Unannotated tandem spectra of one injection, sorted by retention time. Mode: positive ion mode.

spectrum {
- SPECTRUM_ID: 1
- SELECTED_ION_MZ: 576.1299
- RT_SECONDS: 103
- (254.034 100)
- (415.082 99)
- (236.024 75)
- (397.072 71)
- (218.013 50)
- (210.045 38)
- (192.034 36)
- (272.045 35)
- (345.114 35)
- (228.054 32)
- (327.101 29)
- (416.087 23)
- (105.033 16)
- (371.091 15)
}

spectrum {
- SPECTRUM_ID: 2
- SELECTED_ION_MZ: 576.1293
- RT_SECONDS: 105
- (254.034 100)
- (415.081 84)
- (236.024 60)
- (397.071 47)
- (210.044 38)
- (272.044 35)
- (218.012 35)
- (228.054 34)
- (327.103 32)
- (345.112 27)
- (192.034 27)
- (416.084 20)
- (174.023 19)
- (105.034 17)
}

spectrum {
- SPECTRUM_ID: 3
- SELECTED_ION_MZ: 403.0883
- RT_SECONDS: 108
- (105.034 100)
- (224.030 93)
- (295.102 47)
- (223.096 25)
- (300.082 18)
- (383.082 14)
- (254.034 13)
- (134.061 13)
- (344.071 13)
- (106.038 11)
- (198.053 11)
- (225.033 10)
- (339.090 9)
- (202.047 9)
}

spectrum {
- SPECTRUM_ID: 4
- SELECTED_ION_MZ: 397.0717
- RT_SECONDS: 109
- (210.044 100)
- (192.034 84)
- (228.055 83)
- (144.081 67)
- (174.023 60)
- (254.034 55)
- (236.023 36)
- (217.097 23)
- (218.014 22)
- (105.034 21)
- (272.045 13)
- (175.028 7)
- (327.099 6)
- (345.110 6)
}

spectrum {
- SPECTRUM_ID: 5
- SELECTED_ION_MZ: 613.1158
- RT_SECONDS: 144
- (268.050 100)
- (425.103 69)
- (250.039 62)
- (232.029 43)
- (216.064 39)
- (286.061 37)
- (206.049 18)
- (438.053 16)
- (269.052 15)
- (355.136 14)
- (426.105 11)
- (224.058 11)
- (420.041 10)
- (251.044 7)
}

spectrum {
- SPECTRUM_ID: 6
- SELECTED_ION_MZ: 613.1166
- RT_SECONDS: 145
- (268.049 100)
- (425.103 85)
- (250.039 56)
- (232.028 47)
- (216.063 40)
- (286.060 26)
- (426.106 18)
- (355.135 13)
- (206.050 13)
- (224.060 12)
- (438.054 11)
- (269.053 10)
- (194.082 9)
- (420.042 9)
}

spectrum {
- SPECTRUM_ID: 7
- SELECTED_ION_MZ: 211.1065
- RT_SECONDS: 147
- (91.055 100)
- (128.974 62)
- (150.091 29)
- (106.066 22)
- (92.059 21)
- (122.094 15)
- (146.983 14)
- (109.065 11)
- (151.097 7)
- (176.070 7)
- (137.058 7)
- (105.027 5)
}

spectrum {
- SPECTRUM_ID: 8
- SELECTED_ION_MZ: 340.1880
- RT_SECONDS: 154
- (223.108 100)
- (224.108 12)
- (180.102 11)
- (123.055 8)
- (162.092 5)
- (194.084 4)
- (208.097 3)
- (205.099 3)
- (220.032 2)
- (209.103 2)
}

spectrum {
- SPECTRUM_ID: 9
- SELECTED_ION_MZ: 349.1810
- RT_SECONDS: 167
- (349.183 100)
- (231.112 10)
- (254.079 7)
- (122.061 6)
- (331.128 6)
- (140.070 5)
- (211.089 5)
- (208.072 5)
- (156.075 4)
- (253.153 4)
- (206.082 4)
- (329.114 4)
- (160.036 4)
- (195.091 4)
}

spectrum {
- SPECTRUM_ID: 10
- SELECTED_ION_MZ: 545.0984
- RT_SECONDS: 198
- (387.075 100)
- (343.084 77)
- (369.064 45)
- (325.074 41)
- (388.079 20)
- (344.089 15)
- (370.070 15)
- (326.079 10)
- (361.099 9)
- (267.053 6)
- (249.043 6)
- (281.083 5)
- (283.114 5)
- (299.103 5)
}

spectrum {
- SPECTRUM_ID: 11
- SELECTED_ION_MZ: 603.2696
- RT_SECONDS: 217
- (415.164 100)
- (263.081 58)
- (245.071 38)
- (227.059 24)
- (416.167 18)
- (246.075 9)
- (264.088 8)
- (433.176 6)
- (281.096 6)
- (419.166 3)
- (209.050 3)
- (228.068 3)
- (448.199 2)
- (287.145 2)
}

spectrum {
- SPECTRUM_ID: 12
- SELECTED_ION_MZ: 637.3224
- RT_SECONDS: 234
- (344.174 100)
- (637.322 48)
- (343.164 33)
- (469.258 24)
- (305.149 23)
- (321.146 19)
- (287.139 18)
- (512.238 13)
- (345.178 11)
- (470.258 10)
- (306.152 8)
- (303.133 8)
- (288.143 8)
- (323.156 5)
}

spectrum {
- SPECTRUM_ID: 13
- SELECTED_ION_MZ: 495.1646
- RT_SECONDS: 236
- (423.123 100)
- (424.126 26)
- (395.129 16)
- (413.136 15)
- (333.061 14)
- (493.278 12)
- (441.130 12)
- (251.071 7)
- (414.140 7)
- (459.144 6)
- (381.103 6)
- (396.126 5)
- (405.121 5)
- (267.112 5)
}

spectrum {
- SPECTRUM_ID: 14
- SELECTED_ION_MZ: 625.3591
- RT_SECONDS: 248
- (622.029 100)
- (623.032 24)
- (540.006 13)
- (468.252 8)
- (477.990 5)
- (593.333 5)
- (558.018 4)
- (393.972 3)
- (541.010 3)
- (475.995 3)
- (469.255 3)
- (344.174 3)
- (455.990 2)
- (413.978 2)
}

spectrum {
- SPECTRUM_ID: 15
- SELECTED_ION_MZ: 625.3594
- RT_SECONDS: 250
- (622.029 100)
- (623.033 24)
- (540.007 11)
- (468.249 7)
- (593.332 5)
- (477.990 4)
- (558.016 4)
- (475.993 3)
- (393.971 3)
- (344.173 3)
- (415.973 2)
- (455.989 2)
- (541.009 2)
- (469.255 2)
}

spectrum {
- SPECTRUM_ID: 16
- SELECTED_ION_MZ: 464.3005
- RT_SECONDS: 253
- (464.300 100)
- (152.058 21)
- (136.061 20)
- (462.284 7)
- (462.333 7)
- (157.062 5)
- (178.091 4)
- (137.061 4)
- (181.081 4)
- (403.095 3)
- (157.017 3)
- (125.097 3)
- (461.255 3)
- (123.083 3)
}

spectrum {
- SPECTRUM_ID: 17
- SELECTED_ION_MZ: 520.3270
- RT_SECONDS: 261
- (520.331 100)
- (517.323 8)
- (119.083 8)
- (209.078 7)
- (518.304 7)
- (221.153 6)
- (195.137 6)
- (235.126 6)
- (159.118 5)
- (125.061 5)
- (223.126 5)
- (321.171 5)
- (153.016 5)
- (250.026 5)
}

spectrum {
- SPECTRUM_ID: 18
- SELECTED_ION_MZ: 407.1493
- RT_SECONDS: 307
- (107.050 100)
- (165.055 45)
- (123.044 31)
- (108.053 12)
- (271.096 8)
- (237.105 7)
- (179.066 6)
- (166.060 5)
- (107.088 5)
- (135.119 5)
- (159.107 4)
- (175.032 4)
- (217.032 4)
- (133.100 4)
}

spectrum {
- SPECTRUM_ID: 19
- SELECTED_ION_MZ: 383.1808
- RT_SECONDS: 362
- (383.183 100)
- (255.121 12)
- (147.116 9)
- (133.099 9)
- (95.086 8)
- (179.106 7)
- (123.043 7)
- (138.063 7)
- (109.102 7)
- (381.242 6)
- (119.088 6)
- (253.100 6)
- (237.114 6)
- (227.182 5)
}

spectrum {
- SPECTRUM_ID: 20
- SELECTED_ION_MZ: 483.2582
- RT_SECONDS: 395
- (313.274 100)
- (314.277 14)
- (155.011 11)
- (123.042 10)
- (311.264 9)
- (98.985 8)
- (481.326 7)
- (237.112 7)
- (195.095 6)
- (173.021 5)
- (263.129 5)
- (179.068 4)
- (193.083 4)
- (157.013 4)
}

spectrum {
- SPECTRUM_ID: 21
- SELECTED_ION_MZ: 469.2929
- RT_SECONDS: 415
- (155.010 100)
- (98.983 35)
- (173.023 14)
- (209.078 13)
- (235.126 12)
- (109.103 9)
- (151.110 8)
- (123.080 8)
- (123.041 8)
- (156.016 7)
- (229.046 7)
- (311.145 7)
- (295.149 6)
- (137.056 6)
}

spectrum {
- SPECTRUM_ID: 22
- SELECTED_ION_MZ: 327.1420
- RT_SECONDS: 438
- (186.222 100)
- (121.063 25)
- (187.227 22)
- (237.111 19)
- (184.205 14)
- (181.085 11)
- (165.053 10)
- (97.063 9)
}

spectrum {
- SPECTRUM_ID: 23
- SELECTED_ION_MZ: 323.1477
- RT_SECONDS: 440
- (186.222 100)
- (323.143 91)
- (321.204 43)
- (119.088 39)
- (184.206 31)
- (209.083 30)
- (265.109 28)
- (121.105 26)
}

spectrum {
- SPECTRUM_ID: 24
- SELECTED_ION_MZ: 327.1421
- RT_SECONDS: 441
- (186.222 100)
- (184.208 23)
- (187.226 8)
- (164.107 7)
- (123.040 7)
- (123.080 6)
- (107.084 6)
}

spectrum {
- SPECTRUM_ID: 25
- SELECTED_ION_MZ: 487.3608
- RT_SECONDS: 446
- (487.362 100)
- (133.102 17)
- (91.056 7)
- (123.044 6)
- (209.078 5)
- (485.327 5)
- (153.089 4)
- (295.152 4)
- (221.116 4)
- (109.066 4)
- (123.083 4)
- (137.055 4)
- (223.094 4)
- (197.079 4)
}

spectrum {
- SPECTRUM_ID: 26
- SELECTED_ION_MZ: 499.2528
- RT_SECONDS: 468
- (137.059 100)
- (295.150 86)
- (123.043 69)
- (255.120 59)
- (237.109 50)
- (195.101 47)
- (497.347 42)
- (181.082 40)
- (123.079 34)
- (369.192 33)
- (235.132 32)
- (155.010 31)
- (309.167 30)
- (269.147 30)
}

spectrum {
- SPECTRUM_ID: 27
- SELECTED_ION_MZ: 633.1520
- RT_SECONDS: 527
- (633.150 100)
- (329.155 7)
- (123.043 7)
- (181.083 7)
- (327.173 6)
- (137.057 6)
- (357.075 6)
- (311.151 5)
- (323.149 5)
- (293.138 4)
- (223.095 4)
- (253.143 4)
- (267.116 4)
- (211.102 4)
}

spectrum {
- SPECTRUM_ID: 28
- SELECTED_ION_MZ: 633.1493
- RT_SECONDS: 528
- (633.150 100)
- (123.041 12)
- (329.158 7)
- (181.086 6)
- (283.116 4)
- (195.100 4)
- (295.154 4)
- (631.326 3)
- (367.200 3)
- (327.147 3)
- (137.059 3)
- (226.951 3)
- (225.065 3)
- (255.120 3)
}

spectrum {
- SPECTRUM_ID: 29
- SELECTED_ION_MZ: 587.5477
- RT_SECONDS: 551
- (587.550 100)
- (123.043 12)
- (137.057 10)
- (181.083 9)
- (237.111 9)
- (193.085 7)
- (223.094 6)
- (329.154 6)
- (341.154 5)
- (251.130 5)
- (311.147 5)
- (255.121 5)
- (195.098 5)
- (283.117 5)
}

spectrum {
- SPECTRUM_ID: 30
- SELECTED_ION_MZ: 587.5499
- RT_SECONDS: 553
- (587.549 100)
- (237.108 13)
- (197.078 11)
- (181.085 10)
- (255.122 10)
- (123.041 9)
- (179.068 7)
- (209.078 7)
- (137.054 6)
- (193.085 6)
- (221.115 5)
- (307.151 5)
- (195.098 4)
- (211.098 4)
}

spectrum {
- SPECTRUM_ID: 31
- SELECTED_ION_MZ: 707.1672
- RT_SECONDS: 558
- (707.169 100)
- (137.059 6)
- (195.100 6)
- (197.081 5)
- (705.359 5)
- (255.119 5)
- (237.109 4)
- (311.146 4)
- (329.156 4)
- (355.071 4)
- (369.192 4)
- (239.091 4)
- (353.196 4)
- (343.167 4)
}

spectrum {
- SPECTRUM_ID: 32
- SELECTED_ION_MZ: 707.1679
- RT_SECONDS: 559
- (707.169 100)
- (255.123 5)
- (237.110 5)
- (705.350 4)
- (123.041 4)
- (137.056 4)
- (211.094 4)
- (181.083 4)
- (351.176 4)
- (369.189 4)
- (295.151 4)
- (385.185 4)
- (271.116 4)
- (329.157 3)
}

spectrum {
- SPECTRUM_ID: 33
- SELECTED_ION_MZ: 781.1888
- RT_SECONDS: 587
- (781.189 100)
- (123.044 24)
- (197.078 21)
- (137.057 18)
- (237.110 13)
- (193.084 11)
- (216.924 10)
- (181.083 10)
- (223.094 9)
- (255.121 9)
- (385.182 8)
- (323.148 8)
- (177.089 7)
- (425.208 7)
}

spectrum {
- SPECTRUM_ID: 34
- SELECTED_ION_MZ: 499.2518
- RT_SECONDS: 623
- (123.042 100)
- (237.109 68)
- (181.084 62)
- (251.126 41)
- (179.067 34)
- (197.080 32)
- (195.101 30)
- (255.122 30)
- (137.058 29)
- (295.152 28)
- (235.129 26)
- (193.086 24)
- (499.250 23)
- (497.270 23)
}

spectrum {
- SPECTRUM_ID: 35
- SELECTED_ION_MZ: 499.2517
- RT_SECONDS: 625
- (237.110 100)
- (123.043 82)
- (181.083 64)
- (295.150 62)
- (195.099 49)
- (179.105 43)
- (235.133 40)
- (137.058 39)
- (251.126 39)
- (197.079 38)
- (497.273 37)
- (255.122 35)
- (193.083 35)
- (179.068 32)
}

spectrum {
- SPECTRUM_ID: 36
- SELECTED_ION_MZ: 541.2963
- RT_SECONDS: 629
- (237.110 100)
- (123.042 59)
- (181.083 51)
- (195.099 44)
- (295.154 44)
- (209.077 39)
- (179.069 35)
- (137.057 31)
- (179.105 27)
- (193.086 25)
- (351.176 24)
- (353.193 24)
- (223.095 21)
- (251.125 21)
}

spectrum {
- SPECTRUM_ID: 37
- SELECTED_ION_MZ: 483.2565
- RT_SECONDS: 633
- (237.110 100)
- (123.042 78)
- (181.084 62)
- (195.098 58)
- (295.153 49)
- (351.178 40)
- (209.078 38)
- (193.085 34)
- (179.069 33)
- (483.259 31)
- (235.132 30)
- (251.127 29)
- (481.248 29)
- (221.115 27)
}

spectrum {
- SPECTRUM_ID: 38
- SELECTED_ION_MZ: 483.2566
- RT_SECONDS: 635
- (237.111 100)
- (123.041 78)
- (295.153 66)
- (181.085 57)
- (235.128 44)
- (195.099 43)
- (483.256 34)
- (193.083 33)
- (209.077 30)
- (251.128 29)
- (223.093 29)
- (137.058 28)
- (179.068 27)
- (351.179 25)
}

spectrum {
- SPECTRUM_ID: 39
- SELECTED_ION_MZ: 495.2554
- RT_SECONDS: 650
- (237.110 100)
- (123.043 56)
- (181.084 53)
- (295.153 51)
- (179.069 50)
- (251.126 45)
- (209.080 44)
- (195.099 38)
- (197.079 37)
- (495.259 35)
- (193.085 31)
- (307.152 31)
- (323.148 30)
- (158.964 29)
}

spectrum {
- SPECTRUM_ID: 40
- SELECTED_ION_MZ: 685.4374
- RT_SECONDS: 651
- (685.437 100)
- (123.042 7)
- (181.083 6)
- (237.111 6)
- (329.158 6)
- (195.100 5)
- (311.146 5)
- (197.081 5)
- (209.079 5)
- (341.160 4)
- (295.154 4)
- (137.058 4)
- (226.955 4)
- (385.187 4)
}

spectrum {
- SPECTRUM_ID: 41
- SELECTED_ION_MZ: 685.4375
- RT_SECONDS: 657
- (685.437 100)
- (123.042 3)
- (255.122 2)
- (181.084 2)
- (137.057 2)
- (237.112 2)
- (369.190 2)
- (311.148 2)
- (193.084 2)
- (329.157 1)
- (323.148 1)
- (385.185 1)
- (195.101 1)
- (267.121 1)
}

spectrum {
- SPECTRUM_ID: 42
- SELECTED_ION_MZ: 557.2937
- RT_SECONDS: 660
- (237.111 100)
- (123.042 80)
- (181.082 54)
- (295.153 50)
- (195.101 50)
- (311.149 38)
- (557.292 38)
- (223.096 37)
- (235.130 35)
- (555.275 33)
- (197.079 31)
- (255.120 31)
- (193.083 30)
- (209.080 30)
}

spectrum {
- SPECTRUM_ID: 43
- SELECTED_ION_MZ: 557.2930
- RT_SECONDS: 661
- (237.110 100)
- (123.042 88)
- (181.083 87)
- (295.150 60)
- (195.098 53)
- (209.079 42)
- (197.079 41)
- (251.126 40)
- (557.295 39)
- (223.094 37)
- (555.279 37)
- (137.058 37)
- (255.121 32)
- (158.964 30)
}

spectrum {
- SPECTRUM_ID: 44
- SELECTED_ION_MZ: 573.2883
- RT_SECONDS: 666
- (123.042 100)
- (329.156 54)
- (197.078 47)
- (181.084 45)
- (137.058 45)
- (573.288 43)
- (255.121 41)
- (237.112 39)
- (195.101 36)
- (295.151 36)
- (267.121 30)
- (209.078 24)
- (325.162 22)
- (327.144 22)
}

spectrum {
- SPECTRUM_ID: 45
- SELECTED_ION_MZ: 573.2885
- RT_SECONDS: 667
- (123.042 100)
- (181.084 75)
- (237.110 71)
- (255.122 65)
- (137.058 65)
- (295.152 49)
- (329.160 46)
- (195.098 44)
- (197.077 42)
- (251.127 36)
- (571.309 34)
- (267.124 31)
- (193.084 28)
- (573.293 28)
}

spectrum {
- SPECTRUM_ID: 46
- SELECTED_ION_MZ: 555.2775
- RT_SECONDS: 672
- (123.043 100)
- (237.111 78)
- (181.085 72)
- (295.153 56)
- (195.100 44)
- (137.058 37)
- (209.079 33)
- (197.077 30)
- (179.070 29)
- (235.132 29)
- (226.950 29)
- (311.149 28)
- (253.104 27)
- (293.174 23)
}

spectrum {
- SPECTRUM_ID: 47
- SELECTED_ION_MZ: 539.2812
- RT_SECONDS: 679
- (282.281 100)
- (237.110 36)
- (123.043 34)
- (283.283 30)
- (181.083 29)
- (295.153 29)
- (281.295 23)
- (299.307 22)
- (195.100 21)
- (193.083 21)
- (209.079 21)
- (223.094 19)
- (539.280 17)
- (537.264 17)
}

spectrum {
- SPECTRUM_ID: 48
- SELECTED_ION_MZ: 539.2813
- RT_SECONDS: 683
- (282.281 100)
- (237.109 81)
- (123.043 70)
- (195.100 59)
- (181.083 52)
- (295.152 44)
- (251.127 42)
- (283.283 36)
- (209.081 33)
- (537.265 30)
- (137.059 29)
- (179.069 26)
- (223.095 26)
- (179.105 26)
}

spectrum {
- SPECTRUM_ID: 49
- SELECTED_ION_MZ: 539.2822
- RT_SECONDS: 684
- (282.281 100)
- (237.111 63)
- (181.083 56)
- (295.154 53)
- (123.043 49)
- (195.100 36)
- (293.137 24)
- (223.095 23)
- (200.953 23)
- (209.076 23)
- (299.305 23)
- (193.084 22)
- (251.128 22)
- (177.090 22)
}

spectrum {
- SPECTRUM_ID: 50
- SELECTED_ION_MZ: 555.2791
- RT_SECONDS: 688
- (123.042 100)
- (237.112 82)
- (195.100 66)
- (295.152 62)
- (181.083 61)
- (251.125 57)
- (209.078 53)
- (193.085 52)
- (553.297 50)
- (311.145 48)
- (137.058 47)
- (197.080 46)
- (255.121 42)
- (221.115 35)
}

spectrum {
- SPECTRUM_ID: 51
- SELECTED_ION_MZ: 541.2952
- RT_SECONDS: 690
- (237.110 100)
- (123.042 80)
- (295.154 72)
- (181.084 68)
- (195.098 44)
- (223.095 43)
- (235.131 40)
- (539.281 39)
- (179.068 36)
- (251.127 33)
- (281.139 33)
- (137.057 30)
- (209.079 30)
- (200.953 29)
}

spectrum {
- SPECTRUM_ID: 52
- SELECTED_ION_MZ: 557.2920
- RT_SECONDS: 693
- (123.042 100)
- (181.084 89)
- (237.110 78)
- (295.153 58)
- (137.059 51)
- (195.100 50)
- (255.121 47)
- (197.079 45)
- (253.142 36)
- (193.084 36)
- (179.105 35)
- (309.169 34)
- (557.294 34)
- (223.095 34)
}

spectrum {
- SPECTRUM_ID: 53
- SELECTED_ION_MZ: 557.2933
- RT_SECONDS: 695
- (181.084 100)
- (123.042 92)
- (237.111 64)
- (295.152 56)
- (195.100 55)
- (137.058 43)
- (197.079 37)
- (251.127 36)
- (223.095 34)
- (311.145 32)
- (557.296 31)
- (235.128 31)
- (255.121 30)
- (209.082 28)
}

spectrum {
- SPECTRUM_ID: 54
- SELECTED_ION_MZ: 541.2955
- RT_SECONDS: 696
- (123.043 100)
- (237.110 83)
- (181.083 63)
- (195.101 62)
- (295.152 55)
- (209.078 48)
- (137.058 40)
- (223.094 38)
- (179.069 37)
- (353.197 32)
- (541.300 31)
- (251.127 29)
- (267.120 28)
- (221.115 26)
}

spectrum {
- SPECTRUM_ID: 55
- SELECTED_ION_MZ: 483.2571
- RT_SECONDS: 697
- (237.111 100)
- (123.041 83)
- (295.151 83)
- (195.100 70)
- (181.085 62)
- (179.068 58)
- (223.095 46)
- (235.131 46)
- (483.262 45)
- (193.084 43)
- (209.080 42)
- (481.242 36)
- (353.193 34)
- (251.127 32)
}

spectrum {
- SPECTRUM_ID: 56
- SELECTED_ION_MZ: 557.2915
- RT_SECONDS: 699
- (123.042 100)
- (181.084 98)
- (237.111 93)
- (295.152 57)
- (137.059 57)
- (197.080 43)
- (179.069 43)
- (555.277 40)
- (255.122 37)
- (195.100 37)
- (209.079 34)
- (235.131 30)
- (223.094 30)
- (311.147 28)
}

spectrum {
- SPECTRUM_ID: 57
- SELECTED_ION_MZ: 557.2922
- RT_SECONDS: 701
- (123.044 100)
- (295.152 73)
- (181.085 70)
- (237.111 68)
- (195.099 61)
- (311.150 45)
- (255.121 42)
- (197.079 39)
- (137.057 39)
- (226.952 38)
- (557.292 38)
- (223.094 35)
- (251.127 35)
- (193.083 35)
}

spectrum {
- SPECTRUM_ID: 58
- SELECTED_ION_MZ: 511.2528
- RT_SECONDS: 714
- (123.042 100)
- (237.110 66)
- (209.079 62)
- (193.084 48)
- (267.119 44)
- (181.083 43)
- (509.268 37)
- (223.096 30)
- (195.101 29)
- (179.070 29)
- (279.123 29)
- (179.104 28)
- (511.252 28)
- (325.163 27)
}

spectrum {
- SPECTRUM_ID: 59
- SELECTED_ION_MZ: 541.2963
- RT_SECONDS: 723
- (237.111 100)
- (123.041 97)
- (295.153 54)
- (195.098 49)
- (181.085 42)
- (235.130 40)
- (541.295 40)
- (200.952 38)
- (137.058 38)
- (193.084 35)
- (209.079 32)
- (539.300 31)
- (223.095 30)
- (197.079 28)
}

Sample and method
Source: Ceratotherium simum simum
Instrument: maXis
Study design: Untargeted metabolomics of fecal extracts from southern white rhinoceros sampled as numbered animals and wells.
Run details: material: feces; extract: methanol; method: C18 RP-UHPLC, positive mode, Bruker maXis Impact
Dataset: SD Zoo - TheWilds - Maxis
Keywords: Rhino, fecal
Repository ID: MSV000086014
